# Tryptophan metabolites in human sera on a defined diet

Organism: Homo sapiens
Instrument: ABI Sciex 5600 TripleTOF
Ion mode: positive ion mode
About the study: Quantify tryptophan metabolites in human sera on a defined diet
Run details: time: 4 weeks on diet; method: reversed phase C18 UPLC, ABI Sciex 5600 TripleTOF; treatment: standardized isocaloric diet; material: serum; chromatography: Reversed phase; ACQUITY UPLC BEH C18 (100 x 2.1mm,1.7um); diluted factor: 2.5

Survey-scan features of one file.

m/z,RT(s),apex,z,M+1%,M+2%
107.094,702,1.2e2,-,-,-
195.156,702,1.1e2,-,-,-
142.978,702,9.0e1,-,-,-
363.116,702,7.7e1,-,-,-
325.287,702,7.2e1,-,-,-
384.251,704,3.5e2,-,-,-
295.183,704,2.2e2,-,-,-
278.277,706,8.2e2,-,-,-
270.235,706,6.0e2,-,-,-
326.268,706,4.7e2,-,-,-
117.944,706,4.6e2,-,-,-
261.250,706,4.2e2,-,-,-
118.096,706,4.0e2,-,-,-
141.971,706,3.3e2,-,-,-
270.308,706,2.3e2,-,-,-
91.061,706,2.2e2,-,-,-
359.336,706,2.0e2,-,-,-
275.216,706,1.7e2,-,-,-
94.973,706,1.7e2,-,-,-
125.103,706,1.6e2,-,-,-
210.132,706,1.5e2,-,-,-
197.173,706,1.5e2,-,-,-
171.163,706,1.4e2,-,-,-
324.218,706,1.3e2,-,-,-
122.975,706,1.2e2,-,-,-
429.296,708,7.8e2,-,-,-
421.352,708,6.9e2,-,-,-
369.230,708,5.7e2,-,-,-
279.124,708,3.9e2,-,-,-
140.080,708,1.9e2,-,-,-
203.075,708,8.9e1,-,-,-
53.847,708,8.8e1,-,-,-
137.109,708,8.6e1,-,-,-
81.076,708,7.9e1,-,-,-
249.175,708,7.7e1,-,-,-
85.001,708,6.8e1,-,-,-
383.219,711,6.9e2,-,-,-
195.090,711,2.6e2,-,-,-
331.301,711,2.6e2,-,-,-
221.137,711,2.0e2,-,-,-
187.166,711,1.2e2,-,-,-
139.123,713,5.7e2,-,-,-
253.207,713,4.7e2,-,-,-
223.087,713,4.2e2,-,-,-
295.277,713,2.8e2,-,-,-
373.313,715,8.1e2,-,-,-
422.318,715,7.8e2,-,-,-
335.219,715,6.9e2,-,-,-
115.973,715,6.6e2,-,-,-
150.141,715,5.7e2,-,-,-
125.106,715,5.6e2,-,-,-
136.074,715,4.9e2,-,-,-
371.358,715,4.9e2,-,-,-
220.135,715,4.7e2,-,-,-
343.328,715,4.7e2,-,-,-
97.961,715,4.6e2,-,-,-
128.964,715,4.5e2,-,-,-
381.273,715,4.5e2,-,-,-
113.974,715,4.5e2,-,-,-
219.159,715,4.4e2,-,-,-
100.964,715,4.0e2,-,-,-
300.177,715,3.6e2,-,-,-
84.966,715,3.5e2,-,-,-
103.964,715,3.4e2,-,-,-
381.320,715,3.3e2,-,-,-
367.216,715,3.2e2,-,-,-
90.515,715,3.2e2,-,-,-
190.952,715,2.9e2,-,-,-
121.112,715,2.8e2,-,-,-
209.175,715,2.7e2,-,-,-
247.159,715,2.6e2,-,-,-
274.299,715,2.1e2,-,-,-
222.209,715,1.9e2,-,-,-
117.969,715,1.8e2,-,-,-
113.068,715,1.8e2,-,-,-
149.109,715,1.5e2,-,-,-
224.120,715,9.9e1,-,-,-
123.127,715,9.3e1,-,-,-
262.205,718,6.8e2,-,-,-
499.357,718,2.4e2,-,-,-
205.180,718,1.1e2,-,-,-
179.161,718,1.1e2,-,-,-
195.121,718,8.9e1,-,-,-
299.173,720,3.2e2,-,-,-
213.131,720,1.4e2,-,-,-
225.172,722,5.1e2,-,-,-
358.338,722,3.5e2,-,-,-
281.203,722,1.9e2,-,-,-
293.169,722,9.6e1,-,-,-
325.198,727,8.3e2,-,-,-
441.299,727,5.0e2,-,-,-
353.288,727,3.6e2,-,-,-
222.169,727,1.2e2,-,-,-
419.362,727,1.1e2,-,-,-
441.255,727,9.5e1,-,-,-
275.216,729,3.7e2,-,-,-
309.165,731,7.9e2,-,-,-
335.162,731,6.6e2,-,-,-
234.117,731,1.1e2,-,-,-
237.134,731,8.3e1,-,-,-
